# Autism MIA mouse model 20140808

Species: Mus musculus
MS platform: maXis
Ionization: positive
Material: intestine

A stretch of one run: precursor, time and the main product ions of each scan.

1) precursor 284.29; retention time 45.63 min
```text
(82.74) 168
(100.20) 29
(105.12) 79
(128.13) 102
(211.10) 100
(214.21) 92
(214.75) 16
(279.53) 47
(284.29) 999
```

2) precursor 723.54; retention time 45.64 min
```text
(105.07) 285
(143.09) 316
(146.99) 329
(184.07) 999
(335.26) 354
(362.25) 291
(380.31) 341
(540.48) 322
(540.49) 468
(544.53) 329
(668.50) 291
(720.59) 449
(721.60) 449
(723.53) 379
```

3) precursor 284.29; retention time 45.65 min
```text
(64.76) 16
(79.14) 16
(102.09) 38
(130.12) 136
(159.10) 87
(161.96) 73
(171.16) 112
(180.13) 68
(181.86) 101
(189.58) 169
(284.30) 999
(284.34) 98
```

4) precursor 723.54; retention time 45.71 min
```text
(60.38) 341
(133.10) 293
(146.98) 485
(184.07) 999
(361.28) 419
(364.28) 467
(540.48) 413
(541.47) 455
(680.08) 347
(720.59) 461
(721.55) 317
(721.59) 347
(723.54) 640
(723.58) 490
```

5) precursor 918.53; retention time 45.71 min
```text
(146.98) 999
(184.07) 988
(493.95) 500
(577.52) 590
(723.50) 999
(723.54) 511
(780.56) 659
(781.54) 465
(782.57) 965
(783.54) 772
(790.03) 704
(852.76) 545
(918.51) 477
(918.60) 579
```

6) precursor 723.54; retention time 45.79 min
```text
(101.13) 190
(121.10) 225
(123.76) 194
(184.07) 999
(184.11) 229
(185.08) 217
(266.29) 190
(364.25) 190
(540.48) 221
(668.52) 225
(719.58) 300
(721.47) 280
(723.41) 205
(723.54) 257
```

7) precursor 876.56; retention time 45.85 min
```text
(146.98) 753
(147.98) 365
(184.07) 420
(489.25) 389
(603.55) 531
(625.51) 500
(626.51) 428
(691.50) 373
(695.49) 690
(750.48) 373
(782.56) 833
(808.59) 999
(874.56) 507
(876.56) 999
```

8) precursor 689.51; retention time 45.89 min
```text
(133.09) 119
(145.78) 113
(149.13) 148
(180.04) 125
(184.07) 125
(209.78) 116
(238.22) 125
(549.48) 389
(550.47) 139
(550.52) 128
(628.62) 116
(672.88) 128
(687.50) 116
(689.52) 999
```

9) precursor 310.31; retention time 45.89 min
```text
(53.47) 205
(117.75) 238
(135.12) 252
(138.13) 166
(142.12) 152
(193.19) 185
(199.42) 209
(212.21) 224
(240.23) 152
(275.27) 376
(293.28) 366
(302.48) 147
(310.22) 224
(310.31) 999
```

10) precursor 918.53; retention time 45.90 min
```text
(146.98) 768
(184.07) 701
(222.16) 480
(578.54) 490
(599.52) 730
(600.52) 423
(723.48) 643
(724.50) 701
(782.56) 999
(783.57) 759
(784.68) 557
(838.60) 432
(915.59) 413
(918.56) 500
```

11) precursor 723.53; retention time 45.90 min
```text
(98.98) 279
(146.98) 571
(182.83) 370
(184.07) 999
(280.28) 292
(361.27) 337
(501.47) 311
(522.52) 292
(543.39) 311
(559.51) 383
(719.57) 324
(719.64) 318
(721.54) 383
(723.54) 551
```

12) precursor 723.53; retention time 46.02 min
```text
(141.17) 333
(184.07) 999
(245.22) 313
(335.30) 313
(339.31) 346
(523.47) 326
(540.47) 420
(541.48) 613
(542.42) 333
(684.23) 346
(708.22) 433
(720.56) 420
(721.59) 340
(723.53) 373
```

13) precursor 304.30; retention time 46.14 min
```text
(52.69) 164
(91.05) 194
(186.87) 155
(187.20) 258
(208.12) 190
(212.24) 646
(213.24) 190
(246.28) 26
(304.30) 999
(304.35) 202
```

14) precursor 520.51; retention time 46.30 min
```text
(71.54) 126
(229.46) 170
(264.27) 999
(265.27) 185
(265.31) 157
(266.27) 148
(282.29) 247
(283.30) 163
(381.18) 139
(399.42) 120
(450.55) 163
(502.50) 142
(520.51) 475
(520.83) 157
```

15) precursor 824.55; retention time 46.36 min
```text
(146.98) 795
(165.16) 301
(184.08) 999
(577.53) 612
(599.50) 338
(723.49) 322
(754.55) 521
(782.57) 505
(784.58) 295
(806.58) 435
(808.55) 338
(808.60) 349
(821.61) 446
(824.57) 349
```

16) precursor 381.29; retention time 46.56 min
```text
(83.66) 248
(204.56) 380
(228.69) 206
(235.23) 206
(248.98) 182
(269.24) 124
(322.33) 264
(339.16) 248
(374.02) 116
(379.15) 157
(379.25) 429
(381.30) 999
(381.61) 182
(381.65) 239
```

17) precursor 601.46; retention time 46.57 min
```text
(146.98) 114
(226.94) 82
(385.16) 100
(388.90) 73
(460.81) 91
(520.51) 98
(541.32) 86
(561.10) 93
(598.36) 152
(598.46) 75
(599.36) 100
(599.44) 89
(601.39) 125
(601.47) 999
```

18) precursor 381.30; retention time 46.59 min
```text
(106.95) 120
(179.06) 105
(254.56) 18
(269.64) 131
(276.89) 131
(310.54) 129
(310.66) 67
(379.10) 140
(379.25) 99
(381.30) 999
```

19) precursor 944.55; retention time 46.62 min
```text
(146.99) 738
(396.50) 389
(465.30) 404
(601.53) 507
(603.53) 476
(607.54) 380
(749.51) 611
(782.56) 611
(806.58) 500
(807.55) 396
(808.58) 999
(834.61) 396
(876.55) 507
(944.57) 587
```

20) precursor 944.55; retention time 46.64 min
```text
(120.97) 350
(558.48) 394
(604.55) 467
(627.53) 365
(749.51) 642
(781.30) 387
(806.56) 438
(808.59) 999
(810.51) 387
(810.58) 707
(876.54) 489
(876.61) 467
(877.59) 387
(944.54) 460
```

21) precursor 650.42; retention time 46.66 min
```text
(89.99) 205
(158.97) 351
(226.94) 187
(264.28) 222
(620.43) 216
(628.60) 181
(629.61) 187
(646.50) 187
(647.41) 304
(647.94) 239
(648.44) 205
(648.48) 181
(650.42) 999
(650.50) 257
```

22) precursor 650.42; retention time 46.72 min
```text
(264.26) 335
(265.26) 319
(284.29) 213
(348.20) 298
(363.91) 218
(379.26) 255
(380.26) 229
(547.02) 191
(629.60) 191
(632.56) 202
(647.51) 229
(648.44) 266
(650.42) 999
(650.74) 234
```

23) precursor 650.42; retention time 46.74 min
```text
(146.98) 162
(226.94) 197
(226.96) 162
(294.93) 166
(515.22) 166
(528.78) 166
(606.97) 134
(631.60) 166
(646.49) 186
(648.43) 170
(648.47) 142
(650.42) 999
(650.52) 150
(650.78) 138
```

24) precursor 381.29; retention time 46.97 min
```text
(171.07) 241
(174.93) 172
(174.95) 248
(226.95) 62
(242.92) 303
(272.24) 152
(315.22) 558
(343.12) 276
(375.38) 110
(379.18) 145
(381.24) 227
(381.29) 999
(381.34) 214
(381.43) 193
```

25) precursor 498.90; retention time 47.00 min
```text
(90.98) 100
(131.01) 94
(158.97) 121
(226.95) 999
(262.61) 108
(294.93) 108
(362.92) 240
(362.99) 94
(430.92) 178
(434.23) 102
(496.87) 89
(497.30) 129
(497.34) 113
(497.39) 232
```

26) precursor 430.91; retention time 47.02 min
```text
(91.47) 100
(152.63) 165
(158.97) 244
(171.70) 146
(183.81) 106
(187.07) 116
(226.57) 122
(226.88) 108
(226.95) 999
(227.95) 100
(229.69) 97
(352.32) 89
(371.16) 111
(429.14) 111
```

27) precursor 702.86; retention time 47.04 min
```text
(67.73) 136
(109.28) 125
(158.96) 353
(163.00) 120
(184.07) 541
(185.09) 144
(205.02) 120
(213.11) 136
(226.95) 999
(294.95) 125
(362.93) 191
(420.98) 131
(430.91) 366
(566.89) 340
```

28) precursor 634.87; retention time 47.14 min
```text
(104.11) 282
(111.11) 331
(116.18) 310
(123.11) 282
(158.97) 269
(226.95) 999
(232.12) 282
(246.91) 317
(264.66) 358
(294.94) 276
(362.93) 682
(430.92) 586
(570.21) 255
(631.10) 324
```

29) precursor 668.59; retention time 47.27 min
```text
(217.04) 155
(226.95) 189
(242.92) 189
(272.98) 201
(388.78) 218
(501.38) 189
(536.59) 248
(560.50) 151
(597.53) 155
(602.24) 180
(630.56) 155
(664.92) 147
(668.42) 147
(668.59) 999
```

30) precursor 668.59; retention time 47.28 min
```text
(329.34) 218
(336.09) 244
(362.86) 186
(362.93) 170
(430.92) 229
(471.34) 181
(524.84) 170
(542.26) 255
(603.26) 175
(608.68) 197
(665.51) 197
(666.43) 276
(668.59) 999
(668.70) 271
```

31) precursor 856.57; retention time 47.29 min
```text
(146.98) 999
(184.07) 639
(611.48) 467
(670.48) 430
(671.51) 360
(673.52) 510
(675.52) 838
(780.55) 500
(782.57) 532
(783.56) 424
(784.57) 500
(797.49) 381
(852.55) 784
(856.57) 585
```

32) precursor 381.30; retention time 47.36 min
```text
(145.95) 131
(174.94) 219
(175.06) 102
(209.04) 357
(226.95) 262
(242.98) 66
(243.26) 124
(303.14) 233
(319.30) 255
(379.32) 766
(381.27) 292
(381.30) 999
(381.33) 510
```

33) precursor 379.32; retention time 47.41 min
```text
(106.94) 333
(173.08) 189
(174.94) 276
(242.93) 308
(308.23) 226
(309.18) 94
(319.30) 289
(377.11) 207
(377.21) 226
(377.28) 126
(379.32) 999
(379.36) 195
```

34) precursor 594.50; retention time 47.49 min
```text
(99.08) 102
(174.94) 76
(209.09) 90
(340.45) 104
(427.59) 79
(433.32) 102
(562.36) 248
(562.87) 183
(576.48) 102
(577.51) 132
(578.59) 79
(592.34) 86
(594.51) 999
(594.70) 109
```

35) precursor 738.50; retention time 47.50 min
```text
(49.00) 220
(56.93) 234
(120.96) 308
(164.01) 393
(184.07) 999
(226.95) 397
(575.50) 468
(576.52) 340
(597.49) 251
(599.50) 358
(601.52) 436
(735.56) 213
(736.50) 337
(738.50) 985
```

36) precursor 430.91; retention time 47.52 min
```text
(145.10) 119
(165.09) 139
(184.07) 192
(226.95) 999
(227.95) 160
(295.09) 143
(322.21) 131
(348.28) 180
(362.93) 168
(382.72) 143
(412.20) 151
(428.22) 160
(429.32) 209
(431.25) 151
```

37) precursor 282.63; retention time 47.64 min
```text
(65.53) 652
(133.28) 630
(174.94) 717
(192.96) 999
(223.95) 727
(242.90) 640
(247.44) 673
(249.09) 640
(259.92) 739
(261.41) 695
(261.91) 619
(269.42) 739
(270.56) 640
(282.76) 695
```

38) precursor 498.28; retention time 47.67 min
```text
(268.60) 355
(313.27) 999
(361.46) 427
(391.12) 385
(393.24) 698
(399.00) 367
(419.34) 379
(426.74) 439
(434.71) 373
(456.73) 475
(458.91) 439
(464.28) 650
(473.31) 493
(475.72) 391
```

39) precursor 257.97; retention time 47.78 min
```text
(185.92) 345
(192.56) 315
(198.93) 557
(199.13) 369
(200.95) 648
(214.91) 406
(216.94) 490
(222.50) 357
(224.93) 400
(225.72) 375
(234.95) 999
(235.17) 333
(237.93) 333
(238.94) 388
```

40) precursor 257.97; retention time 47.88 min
```text
(154.94) 480
(170.10) 448
(198.93) 647
(200.95) 471
(201.95) 480
(207.90) 496
(212.92) 440
(214.92) 591
(216.94) 759
(218.94) 623
(232.94) 831
(234.74) 471
(234.95) 999
(257.97) 759
```

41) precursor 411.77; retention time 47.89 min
```text
(162.95) 266
(163.02) 335
(181.02) 445
(195.97) 280
(205.01) 321
(321.21) 600
(321.24) 312
(337.20) 490
(339.22) 999
(340.23) 541
(343.21) 353
(370.32) 270
(381.28) 284
(395.53) 280
```

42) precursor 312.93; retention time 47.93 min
```text
(149.70) 189
(186.90) 186
(255.44) 213
(261.92) 186
(276.91) 999
(278.63) 216
(278.90) 267
(289.92) 209
(290.39) 186
(292.40) 186
(294.92) 331
(294.96) 294
(296.91) 196
(312.93) 253
```

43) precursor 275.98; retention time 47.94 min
```text
(85.69) 160
(149.13) 155
(165.91) 179
(168.92) 222
(191.89) 174
(198.93) 256
(200.93) 235
(210.93) 155
(214.93) 158
(216.94) 585
(234.95) 999
(236.96) 171
(243.97) 166
(252.96) 192
```

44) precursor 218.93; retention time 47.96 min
```text
(111.41) 368
(136.07) 482
(156.98) 639
(174.94) 464
(176.02) 430
(176.94) 447
(176.96) 368
(184.97) 438
(193.95) 999
(193.98) 430
(194.96) 464
(195.43) 386
(198.95) 500
(214.95) 447
```

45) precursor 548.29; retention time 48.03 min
```text
(63.06) 563
(309.54) 472
(342.63) 463
(355.86) 445
(427.76) 581
(472.30) 618
(493.78) 509
(503.25) 563
(507.48) 481
(512.20) 590
(514.06) 481
(515.84) 454
(548.02) 472
(548.29) 999
```

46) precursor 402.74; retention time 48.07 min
```text
(123.01) 711
(158.54) 690
(250.54) 690
(313.20) 752
(321.21) 679
(331.22) 844
(339.22) 999
(340.22) 958
(341.24) 587
(344.90) 700
(362.87) 608
(364.85) 598
(366.75) 598
(394.77) 598
```

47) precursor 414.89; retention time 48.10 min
```text
(117.92) 584
(140.53) 556
(207.87) 519
(269.08) 537
(334.10) 537
(337.85) 811
(339.22) 999
(339.40) 584
(354.38) 547
(368.84) 631
(368.88) 603
(370.94) 519
(378.86) 735
(393.28) 519
```

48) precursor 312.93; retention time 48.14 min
```text
(57.92) 207
(245.87) 248
(259.93) 215
(265.95) 222
(268.89) 218
(271.92) 226
(272.88) 222
(274.65) 263
(276.90) 492
(285.91) 215
(294.92) 999
(295.91) 270
(296.91) 289
(312.93) 204
```

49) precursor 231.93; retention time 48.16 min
```text
(131.64) 379
(133.44) 365
(175.12) 379
(186.93) 481
(192.92) 489
(193.97) 532
(195.64) 379
(199.42) 408
(208.43) 999
(211.93) 372
(213.97) 416
(215.44) 416
(217.44) 809
(219.93) 416
```

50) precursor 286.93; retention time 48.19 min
```text
(173.69) 500
(196.92) 482
(200.41) 473
(203.18) 526
(204.42) 535
(234.95) 771
(236.64) 500
(240.01) 464
(244.94) 999
(249.93) 561
(250.43) 508
(260.93) 491
(262.95) 526
(270.42) 491
```

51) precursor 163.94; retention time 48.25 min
```text
(64.28) 403
(98.97) 462
(106.97) 546
(125.99) 361
(131.47) 395
(133.98) 999
(134.47) 403
(140.55) 386
(141.95) 336
(142.98) 353
(143.99) 470
(154.05) 319
(154.96) 479
(163.91) 369
```

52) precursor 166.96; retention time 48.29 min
```text
(55.50) 398
(109.54) 523
(111.48) 500
(114.47) 453
(124.98) 437
(125.96) 468
(125.98) 999
(138.98) 437
(143.99) 421
(144.47) 437
(147.48) 398
(150.48) 398
(150.99) 453
(151.34) 468
```

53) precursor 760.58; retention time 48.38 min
```text
(119.08) 200
(170.54) 228
(180.95) 237
(184.07) 999
(543.73) 218
(566.81) 218
(584.23) 195
(623.48) 181
(649.69) 218
(679.44) 195
(689.23) 190
(696.71) 181
(758.56) 293
(760.58) 762
```

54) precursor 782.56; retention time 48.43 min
```text
(139.10) 392
(184.07) 999
(488.32) 410
(570.64) 580
(601.49) 321
(613.73) 330
(647.53) 437
(693.14) 490
(707.10) 330
(719.71) 437
(725.50) 401
(753.75) 330
(780.56) 500
(782.56) 526
```

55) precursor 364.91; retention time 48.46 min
```text
(152.95) 598
(230.93) 367
(238.88) 367
(251.91) 415
(277.87) 455
(295.20) 435
(300.41) 435
(301.37) 421
(308.92) 374
(321.38) 394
(324.87) 564
(325.07) 401
(345.62) 455
(346.90) 999
```

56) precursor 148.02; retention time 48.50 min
```text
(47.01) 266
(89.46) 266
(105.20) 266
(105.95) 228
(116.49) 304
(116.93) 239
(123.98) 282
(126.97) 261
(130.01) 999
(131.96) 233
(134.93) 516
(137.00) 282
(143.48) 255
(148.02) 364
```

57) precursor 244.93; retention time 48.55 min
```text
(138.91) 363
(155.88) 344
(187.51) 383
(200.97) 422
(201.94) 454
(201.96) 448
(219.94) 435
(219.96) 350
(221.97) 383
(227.43) 409
(230.93) 999
(239.94) 376
(244.93) 363
(244.97) 370
```

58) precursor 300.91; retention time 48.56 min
```text
(192.95) 283
(226.56) 270
(230.93) 382
(245.46) 274
(260.92) 999
(261.42) 274
(267.88) 270
(269.92) 270
(272.43) 320
(276.91) 288
(283.92) 301
(286.90) 261
(298.91) 261
(300.66) 297
```

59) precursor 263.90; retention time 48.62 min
```text
(188.93) 405
(188.98) 471
(203.92) 454
(204.92) 421
(213.44) 471
(213.91) 421
(221.98) 413
(230.93) 462
(238.46) 429
(239.91) 512
(240.92) 520
(243.93) 611
(244.94) 999
(248.94) 495
```

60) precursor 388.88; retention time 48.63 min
```text
(264.86) 518
(300.91) 481
(305.54) 341
(328.88) 360
(339.35) 323
(342.87) 335
(346.91) 999
(348.37) 360
(349.52) 335
(355.89) 366
(361.88) 347
(364.91) 664
(382.91) 621
(386.28) 360
```

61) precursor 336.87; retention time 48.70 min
```text
(73.83) 469
(217.93) 507
(249.85) 515
(252.93) 439
(255.88) 439
(276.91) 628
(283.93) 447
(294.40) 545
(294.92) 999
(295.18) 454
(298.91) 447
(302.95) 492
(305.37) 416
(312.93) 545
```

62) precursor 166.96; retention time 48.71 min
```text
(124.50) 320
(124.98) 314
(125.99) 999
(128.98) 279
(133.51) 320
(134.48) 331
(136.49) 337
(137.56) 383
(140.47) 331
(141.99) 343
(144.00) 273
(144.97) 314
(146.02) 279
(152.96) 285
```

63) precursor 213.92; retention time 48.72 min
```text
(126.99) 337
(133.98) 385
(136.49) 373
(142.99) 999
(150.97) 325
(164.98) 337
(177.97) 373
(178.46) 343
(180.45) 325
(181.45) 349
(182.94) 361
(191.95) 343
(194.57) 319
(200.92) 325
```

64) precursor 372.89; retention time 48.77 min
```text
(213.08) 479
(290.91) 445
(307.37) 529
(315.71) 445
(320.39) 470
(321.40) 445
(322.95) 453
(336.88) 579
(337.88) 529
(348.55) 487
(351.88) 546
(354.89) 999
(356.89) 655
(372.89) 806
```

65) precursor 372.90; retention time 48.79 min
```text
(140.73) 320
(221.87) 360
(292.37) 296
(306.98) 378
(308.91) 378
(310.61) 349
(310.90) 366
(345.49) 337
(347.06) 325
(353.53) 378
(354.89) 999
(356.89) 349
(357.84) 343
(372.90) 331
```

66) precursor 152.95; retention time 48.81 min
```text
(52.29) 333
(89.46) 313
(97.97) 240
(106.99) 333
(110.01) 286
(110.97) 246
(113.96) 260
(116.93) 326
(117.93) 326
(118.98) 266
(125.99) 313
(132.49) 433
(134.94) 533
(152.95) 999
```

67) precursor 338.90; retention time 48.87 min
```text
(197.93) 477
(233.91) 585
(255.89) 495
(268.91) 450
(269.89) 486
(277.90) 999
(290.89) 477
(296.07) 450
(297.15) 504
(300.41) 459
(313.93) 540
(318.45) 477
(325.42) 540
(334.86) 594
```

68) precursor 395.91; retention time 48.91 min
```text
(216.14) 452
(238.89) 476
(280.86) 476
(315.88) 460
(328.88) 404
(329.89) 491
(334.90) 476
(343.36) 428
(347.42) 476
(348.89) 428
(354.88) 999
(372.90) 682
(378.54) 428
(380.86) 420
```

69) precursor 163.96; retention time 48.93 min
```text
(53.45) 355
(97.96) 392
(106.96) 400
(115.97) 570
(116.95) 377
(124.97) 355
(125.08) 363
(131.03) 488
(133.98) 999
(142.98) 681
(145.96) 496
(151.99) 474
(153.09) 459
(156.47) 385
```

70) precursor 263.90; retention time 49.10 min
```text
(162.94) 496
(175.00) 381
(180.92) 397
(209.95) 442
(216.96) 397
(218.95) 739
(226.93) 999
(228.41) 420
(228.45) 435
(230.96) 412
(234.95) 572
(242.93) 458
(247.43) 465
(256.95) 442
```

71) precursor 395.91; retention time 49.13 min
```text
(269.91) 490
(310.92) 562
(312.41) 473
(336.87) 490
(337.21) 508
(339.88) 580
(352.95) 482
(353.38) 508
(354.88) 740
(361.55) 490
(364.36) 490
(364.86) 999
(371.84) 482
(395.90) 490
```

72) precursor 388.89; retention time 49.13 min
```text
(95.08) 453
(266.87) 415
(282.88) 661
(290.90) 622
(299.90) 615
(300.90) 653
(321.89) 484
(336.90) 461
(345.52) 461
(346.40) 522
(346.89) 999
(347.89) 569
(353.54) 438
(355.86) 430
```

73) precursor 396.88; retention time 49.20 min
```text
(295.86) 434
(299.91) 465
(321.38) 426
(331.02) 410
(338.92) 519
(340.24) 449
(349.87) 999
(349.92) 441
(350.89) 457
(353.05) 472
(354.88) 751
(379.90) 503
(379.94) 465
(394.88) 410
```

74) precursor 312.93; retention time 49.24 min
```text
(165.24) 345
(232.48) 333
(262.91) 427
(270.42) 333
(271.89) 333
(272.38) 356
(276.91) 999
(277.90) 368
(278.91) 391
(288.93) 415
(294.92) 421
(295.92) 456
(299.88) 350
(312.92) 502
```

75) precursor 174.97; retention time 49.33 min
```text
(106.99) 384
(115.97) 305
(124.97) 597
(127.49) 378
(138.95) 524
(139.96) 341
(142.98) 700
(152.96) 353
(156.96) 999
(159.96) 311
(163.98) 353
(171.13) 353
(174.97) 402
(174.99) 518
```

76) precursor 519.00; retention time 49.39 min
```text
(362.31) 434
(451.84) 356
(452.46) 472
(458.46) 356
(463.33) 387
(471.28) 410
(473.28) 380
(480.47) 465
(489.29) 372
(495.82) 387
(496.80) 372
(498.49) 999
(507.50) 426
(516.50) 356
```

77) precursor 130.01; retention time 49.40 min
```text
(53.23) 657
(58.84) 616
(87.51) 506
(88.49) 753
(89.47) 575
(91.00) 520
(99.51) 999
(106.50) 712
(107.50) 698
(110.99) 479
(116.68) 561
(118.01) 807
(118.89) 506
(127.01) 684
```

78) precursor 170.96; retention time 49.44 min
```text
(101.48) 300
(106.97) 294
(107.46) 311
(110.98) 278
(115.97) 266
(130.01) 999
(133.98) 294
(134.94) 644
(134.96) 266
(136.99) 316
(137.34) 305
(142.99) 583
(148.02) 355
(152.95) 422
```

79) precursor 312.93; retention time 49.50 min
```text
(162.10) 278
(233.03) 267
(238.54) 267
(258.89) 616
(260.42) 272
(260.92) 308
(269.92) 267
(271.93) 262
(276.91) 999
(288.57) 272
(294.92) 858
(300.41) 353
(300.90) 262
(312.93) 494
```

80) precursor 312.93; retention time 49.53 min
```text
(85.24) 229
(184.18) 238
(225.39) 251
(225.90) 255
(241.93) 238
(243.87) 242
(251.92) 229
(260.93) 242
(266.96) 281
(276.91) 528
(291.42) 277
(292.92) 272
(294.92) 999
(312.93) 359
```

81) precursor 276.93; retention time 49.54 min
```text
(132.24) 272
(152.95) 438
(183.74) 251
(195.91) 319
(198.93) 719
(216.94) 880
(218.94) 255
(219.90) 242
(227.58) 255
(233.46) 238
(234.95) 999
(235.96) 404
(236.94) 361
(252.93) 259
```

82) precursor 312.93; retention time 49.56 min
```text
(211.43) 341
(263.91) 389
(269.44) 323
(269.93) 419
(270.91) 455
(273.88) 347
(282.24) 329
(286.91) 377
(287.97) 341
(294.91) 999
(296.92) 562
(299.91) 371
(312.93) 449
(313.05) 383
```

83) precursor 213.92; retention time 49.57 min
```text
(97.96) 152
(116.94) 166
(124.97) 253
(125.97) 177
(133.98) 999
(142.98) 480
(166.63) 174
(182.94) 216
(185.95) 154
(191.94) 255
(192.45) 180
(198.96) 160
(200.95) 626
(209.95) 292
```

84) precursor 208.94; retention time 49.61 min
```text
(124.97) 280
(131.00) 251
(133.98) 434
(161.97) 386
(167.92) 251
(173.94) 261
(175.95) 999
(176.46) 241
(181.45) 241
(184.96) 676
(191.94) 246
(196.95) 319
(206.48) 314
(209.00) 319
```

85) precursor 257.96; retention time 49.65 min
```text
(62.26) 378
(113.53) 479
(164.96) 437
(172.96) 453
(174.39) 395
(198.93) 999
(210.13) 369
(215.71) 428
(216.94) 764
(218.94) 579
(234.95) 974
(235.95) 571
(236.95) 554
(252.95) 588
```

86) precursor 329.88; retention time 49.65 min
```text
(189.54) 374
(203.95) 359
(209.88) 343
(237.87) 480
(245.90) 999
(260.98) 343
(263.91) 602
(272.90) 458
(279.91) 397
(281.87) 366
(281.93) 389
(290.90) 381
(291.94) 397
(297.88) 412
```

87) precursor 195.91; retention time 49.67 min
```text
(76.43) 272
(79.07) 252
(83.37) 237
(138.95) 252
(156.97) 999
(164.46) 317
(165.48) 242
(168.93) 218
(174.97) 643
(175.01) 302
(176.97) 218
(179.99) 415
(180.95) 223
(192.98) 440
```

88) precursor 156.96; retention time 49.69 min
```text
(69.38) 182
(80.01) 164
(106.99) 190
(107.96) 132
(115.97) 314
(118.89) 137
(124.87) 137
(124.97) 341
(125.47) 140
(133.98) 999
(134.48) 140
(142.99) 214
(145.48) 164
(148.98) 140
```

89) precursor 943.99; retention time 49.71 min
```text
(660.07) 175
(697.24) 114
(718.38) 249
(797.00) 204
(797.12) 126
(808.13) 130
(819.59) 175
(847.86) 118
(849.69) 167
(855.58) 139
(885.63) 171
(886.10) 273
(943.89) 171
(943.99) 999
```

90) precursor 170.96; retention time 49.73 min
```text
(97.96) 507
(106.96) 335
(115.97) 371
(125.47) 428
(130.01) 464
(130.97) 342
(133.97) 335
(134.48) 385
(134.94) 999
(136.96) 371
(142.98) 735
(161.10) 335
(169.05) 335
(170.96) 342
```

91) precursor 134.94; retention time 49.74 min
```text
(60.67) 436
(97.02) 230
(97.96) 620
(97.99) 539
(106.97) 781
(108.00) 505
(112.96) 562
(113.97) 586
(120.94) 999
(123.00) 654
(124.98) 586
(125.50) 769
(126.92) 654
(134.94) 769
```
